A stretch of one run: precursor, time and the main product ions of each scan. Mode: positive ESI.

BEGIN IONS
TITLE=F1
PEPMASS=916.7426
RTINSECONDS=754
149.093 11
165.086 7
177.114 11
226.949 6
233.177 7
249.110 11
279.217 7
293.141 8
309.275 100
310.277 15
353.296 7
466.313 6
514.405 7
557.417 15
913.769 8
914.738 6
914.792 7
916.738 32
END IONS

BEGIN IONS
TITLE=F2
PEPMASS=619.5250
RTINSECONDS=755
116.988 2
211.132 2
223.129 2
279.164 3
282.813 2
303.157 2
311.293 6
312.294 6
322.721 2
336.238 1
337.098 2
379.751 2
429.256 2
433.309 2
438.778 1
447.298 2
617.549 3
619.523 100
END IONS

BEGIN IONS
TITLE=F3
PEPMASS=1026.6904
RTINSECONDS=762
149.093 6
226.951 7
347.324 7
365.135 100
366.137 16
367.129 6
455.332 7
513.394 28
529.891 7
554.351 6
557.420 14
558.422 8
685.465 6
700.917 6
1023.715 60
1024.214 64
1024.719 45
1026.693 62
END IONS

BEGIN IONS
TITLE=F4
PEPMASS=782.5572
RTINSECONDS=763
99.077 38
115.072 22
117.087 100
124.084 38
157.118 49
175.131 63
215.142 25
233.170 59
389.251 31
438.287 41
447.287 42
503.322 21
505.333 42
525.855 36
563.378 62
679.463 39
737.503 69
779.612 22
END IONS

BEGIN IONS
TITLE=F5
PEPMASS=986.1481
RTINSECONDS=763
158.963 8
165.090 13
249.111 8
365.128 10
421.718 10
488.841 8
513.393 17
514.389 15
515.409 10
557.379 9
776.867 9
982.170 60
982.666 49
983.168 100
983.677 43
984.173 27
984.641 72
986.148 36
END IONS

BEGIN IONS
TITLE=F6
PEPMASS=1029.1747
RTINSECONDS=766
177.113 9
223.120 8
362.919 7
365.131 100
366.134 18
367.699 7
513.389 10
514.397 7
551.897 7
557.425 12
560.428 7
1024.217 15
1024.712 19
1025.208 10
1026.194 48
1026.688 78
1027.189 41
1029.178 36
END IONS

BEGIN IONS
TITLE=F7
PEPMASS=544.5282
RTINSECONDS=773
90.976 7
158.960 5
164.915 7
175.144 6
183.206 7
184.884 12
240.034 6
283.259 100
284.258 9
331.151 8
337.103 27
384.196 5
474.577 7
END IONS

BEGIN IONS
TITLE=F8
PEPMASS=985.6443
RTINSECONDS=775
226.949 11
289.173 7
334.177 8
422.282 7
443.806 7
466.321 7
488.329 9
513.392 27
557.347 9
557.422 12
560.430 7
981.689 14
982.169 58
982.667 100
983.175 58
983.673 34
983.806 11
985.645 21
END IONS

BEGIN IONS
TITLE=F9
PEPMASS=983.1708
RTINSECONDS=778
226.955 15
233.181 7
348.947 6
367.769 6
430.908 7
441.809 9
466.297 8
513.393 26
514.400 12
557.415 44
558.420 10
560.430 9
642.949 7
979.695 47
980.190 100
980.695 61
981.198 59
983.163 83
END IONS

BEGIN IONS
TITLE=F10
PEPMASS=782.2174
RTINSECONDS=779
115.071 45
117.087 84
157.118 53
175.130 63
186.120 56
215.141 41
233.170 100
251.183 27
291.210 28
389.251 31
447.292 40
467.306 49
496.328 33
505.333 50
563.375 38
621.411 26
679.454 38
737.498 49
END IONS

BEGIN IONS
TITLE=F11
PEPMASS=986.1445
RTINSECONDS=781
143.101 9
165.086 9
210.108 11
230.104 10
445.297 10
513.394 32
514.401 15
557.419 14
558.415 12
643.571 11
982.169 89
982.671 100
982.765 11
983.171 97
983.672 35
983.760 18
984.167 23
986.155 19
END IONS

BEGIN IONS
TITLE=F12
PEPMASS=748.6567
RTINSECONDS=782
149.130 12
196.117 9
211.132 10
226.946 25
298.965 9
311.294 100
312.300 14
325.993 9
351.219 13
375.265 10
461.341 10
463.354 10
464.356 10
467.963 10
543.035 10
745.562 15
745.616 9
746.615 14
END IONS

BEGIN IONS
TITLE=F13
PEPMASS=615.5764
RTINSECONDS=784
135.011 9
147.012 14
164.917 8
216.917 14
247.234 10
266.249 8
309.274 65
310.280 21
311.293 100
311.332 13
312.293 7
337.090 7
337.122 7
342.062 10
475.000 8
582.810 7
611.712 7
615.572 37
END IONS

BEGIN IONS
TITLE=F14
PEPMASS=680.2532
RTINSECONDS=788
337.102 48
338.106 10
365.134 100
366.138 23
367.141 4
END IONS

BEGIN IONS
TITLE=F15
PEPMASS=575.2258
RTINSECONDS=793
233.073 6
235.086 8
259.085 14
261.111 21
262.111 17
337.107 100
337.160 7
338.101 27
339.110 6
348.947 6
365.088 5
365.135 88
365.210 8
366.141 43
367.145 5
408.821 7
469.755 7
573.498 8
END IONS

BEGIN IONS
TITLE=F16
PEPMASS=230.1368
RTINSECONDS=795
94.063 7
104.045 7
107.056 28
121.069 7
124.083 100
125.085 10
128.056 7
131.068 8
134.058 8
148.086 11
149.078 35
150.080 12
172.085 13
183.084 7
185.105 7
189.110 12
215.124 7
230.135 27
END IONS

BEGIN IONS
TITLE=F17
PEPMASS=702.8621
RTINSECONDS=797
90.967 3
133.081 4
158.961 18
164.072 3
184.072 14
210.109 3
226.949 100
227.955 4
228.945 4
244.099 3
251.226 3
294.931 5
362.927 17
365.133 40
430.908 12
438.284 3
504.852 4
700.440 3
END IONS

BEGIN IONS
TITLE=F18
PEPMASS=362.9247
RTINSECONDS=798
77.033 7
90.970 18
105.028 100
105.052 8
106.033 10
156.958 6
163.074 30
164.084 6
184.886 7
213.086 7
213.109 4
240.116 4
274.111 4
278.132 4
360.114 4
361.178 5
END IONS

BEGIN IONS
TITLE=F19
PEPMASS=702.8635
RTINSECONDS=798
89.053 5
133.081 8
158.961 7
163.071 17
184.072 23
185.068 5
221.134 13
226.947 73
228.954 5
306.892 7
337.104 5
337.203 6
362.925 17
363.924 5
365.132 100
411.364 6
430.908 12
437.176 6
END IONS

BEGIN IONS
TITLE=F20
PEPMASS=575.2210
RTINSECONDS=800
90.974 8
226.950 10
233.085 8
235.084 7
236.134 7
261.107 72
262.109 17
263.130 8
276.893 7
333.211 6
337.102 100
338.107 27
339.048 6
365.134 81
366.133 19
380.833 8
464.762 6
482.986 6
END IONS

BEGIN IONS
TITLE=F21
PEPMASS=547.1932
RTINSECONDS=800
233.073 15
291.130 2
337.103 100
338.103 17
339.103 3
365.136 4
450.743 2
END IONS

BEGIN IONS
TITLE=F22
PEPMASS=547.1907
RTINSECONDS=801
90.972 4
220.936 4
233.076 12
238.977 2
280.928 3
288.920 3
289.130 3
322.795 3
337.103 100
338.106 20
338.343 2
339.109 4
356.186 3
509.135 2
END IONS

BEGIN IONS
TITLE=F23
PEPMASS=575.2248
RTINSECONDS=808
261.110 37
262.109 15
323.976 7
337.101 94
338.106 16
339.099 6
365.133 100
366.138 29
372.085 8
377.892 6
392.826 8
396.452 10
406.810 11
416.261 9
417.226 7
473.225 6
529.004 6
536.824 7
END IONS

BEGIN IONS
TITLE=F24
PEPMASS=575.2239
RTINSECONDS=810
146.064 9
180.013 7
234.960 9
251.073 7
261.106 58
262.105 8
301.196 7
337.102 96
337.180 9
337.204 11
338.104 22
339.104 8
344.873 7
363.023 8
365.134 100
366.135 29
417.079 7
427.108 18
END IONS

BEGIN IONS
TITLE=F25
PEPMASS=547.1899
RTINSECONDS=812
96.029 4
115.955 4
149.060 4
151.981 8
197.008 4
233.075 18
234.073 5
250.937 4
337.102 100
338.110 22
340.241 4
369.927 4
387.171 4
393.707 4
399.069 7
417.071 4
494.297 4
536.973 4
END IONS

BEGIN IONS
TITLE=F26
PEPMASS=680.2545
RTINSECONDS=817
337.103 51
338.107 12
339.112 3
365.134 100
366.138 18
367.143 4
END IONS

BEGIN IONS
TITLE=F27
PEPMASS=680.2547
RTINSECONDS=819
337.102 49
338.105 9
365.133 100
366.140 21
367.136 4
END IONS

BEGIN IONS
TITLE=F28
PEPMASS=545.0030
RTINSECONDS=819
149.055 9
193.008 7
233.033 6
233.076 24
283.986 6
293.026 6
295.045 9
337.061 8
337.100 100
338.105 6
360.308 5
371.077 15
382.852 6
389.104 7
399.075 29
400.064 8
417.087 18
428.259 7
END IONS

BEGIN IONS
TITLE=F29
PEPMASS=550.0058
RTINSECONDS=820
113.953 5
133.967 12
149.978 4
233.076 20
234.085 7
285.034 6
317.786 5
337.103 100
338.104 30
339.106 6
398.015 4
415.041 7
425.281 5
452.959 5
500.865 4
511.351 4
513.061 5
526.991 20
END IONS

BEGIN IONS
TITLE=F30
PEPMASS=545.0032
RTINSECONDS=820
174.987 6
215.017 7
233.073 12
267.043 6
283.018 7
285.067 11
286.846 7
337.102 100
337.318 10
338.108 16
357.234 7
371.082 12
372.076 6
399.073 23
404.285 8
408.752 6
417.083 8
446.993 6
END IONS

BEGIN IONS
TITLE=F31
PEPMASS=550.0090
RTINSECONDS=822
115.953 7
133.967 17
151.936 5
151.978 5
233.065 5
234.076 5
283.032 8
337.103 100
338.109 37
339.107 8
365.130 6
440.466 5
441.465 6
471.480 6
493.274 5
509.982 7
526.981 6
528.025 5
END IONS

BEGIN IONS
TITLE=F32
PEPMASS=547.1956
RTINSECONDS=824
105.027 3
149.047 4
208.982 3
215.017 3
229.931 3
233.079 9
234.079 4
322.837 3
337.103 100
338.106 11
365.194 3
372.082 3
399.075 9
420.236 3
430.671 3
442.114 3
515.208 4
525.912 3
END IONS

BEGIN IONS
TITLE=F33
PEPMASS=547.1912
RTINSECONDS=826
109.097 4
233.077 15
253.017 4
253.077 5
260.007 4
279.922 4
283.024 4
298.843 3
332.872 4
337.102 100
338.107 33
339.057 4
382.930 4
400.073 9
424.015 4
472.316 4
477.852 4
520.771 4
END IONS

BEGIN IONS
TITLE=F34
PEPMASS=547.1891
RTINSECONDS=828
105.027 8
113.960 4
115.955 6
116.959 4
149.074 4
232.982 4
233.079 12
234.085 4
293.120 4
316.780 4
337.103 100
338.103 15
342.919 4
395.785 4
399.073 14
400.092 6
415.047 6
417.077 6
END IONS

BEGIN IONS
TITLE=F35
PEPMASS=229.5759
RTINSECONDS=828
105.029 100
106.032 12
113.963 20
124.081 8
130.062 8
131.971 6
135.962 6
144.001 7
146.968 6
149.055 31
149.935 7
179.000 13
188.941 8
190.946 7
192.877 9
204.939 7
205.921 10
215.019 7
END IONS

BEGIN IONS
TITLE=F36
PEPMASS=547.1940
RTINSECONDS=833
105.032 6
133.973 4
149.057 3
233.079 11
235.031 3
257.958 3
285.053 2
308.839 2
337.103 100
338.107 23
362.937 2
387.102 3
428.726 2
441.119 2
452.035 2
487.332 2
493.083 2
503.052 3
END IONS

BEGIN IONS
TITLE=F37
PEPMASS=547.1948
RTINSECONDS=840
149.989 4
212.978 3
215.019 3
233.076 20
234.072 2
250.998 3
336.189 3
337.103 100
338.107 12
365.114 2
370.751 3
383.094 3
399.072 5
405.937 3
412.869 3
413.886 3
440.035 3
466.007 2
END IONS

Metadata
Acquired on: maXis
Study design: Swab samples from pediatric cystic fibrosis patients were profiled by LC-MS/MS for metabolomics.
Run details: method: maXis LC-MS/MS; run type: blank
Data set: Pediatric CF samples
Accession: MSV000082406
